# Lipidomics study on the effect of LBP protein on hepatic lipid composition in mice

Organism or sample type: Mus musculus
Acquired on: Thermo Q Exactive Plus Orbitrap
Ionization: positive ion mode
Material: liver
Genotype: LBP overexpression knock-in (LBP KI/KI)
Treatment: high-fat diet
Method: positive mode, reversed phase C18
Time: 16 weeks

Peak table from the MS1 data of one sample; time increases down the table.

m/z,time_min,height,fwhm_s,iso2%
492.887,10.95,7.5e4,25,-
294.867,10.95,6.6e4,26,-
508.860,10.95,6.3e4,7,-
214.145,10.95,6.1e4,21,-
573.903,10.95,6.1e4,17,-
705.490,10.97,1.2e6,7,-
796.626,10.97,7.4e5,7,-
876.806,10.97,4.0e5,5,-
712.592,10.97,3.2e5,7,-
874.790,10.97,2.7e5,7,-
804.556,10.97,1.3e5,8,-
440.872,10.97,1.1e5,28,-
800.562,10.97,1.0e5,10,-
601.484,10.97,9.9e4,5,-
434.855,10.97,8.4e4,25,-
881.840,10.97,7.3e4,11,-
366.867,10.97,7.3e4,23,-
260.187,10.97,6.0e4,23,-
394.355,10.97,5.9e4,28,-
778.577,10.99,2.9e5,17,-
272.946,10.99,1.1e5,29,-
340.295,10.99,6.1e4,8,-
239.150,11.01,6.2e4,28,-
816.555,11.04,6.5e5,7,16
766.618,11.04,1.6e5,6,-
890.590,11.04,9.0e4,6,-
436.344,11.04,8.1e4,28,-
302.307,11.04,7.0e4,22,-
441.300,11.04,5.9e4,7,-
860.619,11.06,5.1e5,7,-
822.603,11.06,3.3e5,7,-
884.619,11.06,3.0e5,6,-
452.485,11.06,2.4e5,6,-
627.500,11.06,2.0e5,7,-
311.187,11.06,6.1e4,28,-
814.537,11.08,8.6e5,7,-
882.526,11.08,2.7e5,6,-
950.514,11.08,1.1e5,6,-
842.675,11.08,6.5e4,8,-
661.469,11.11,9.0e4,17,-
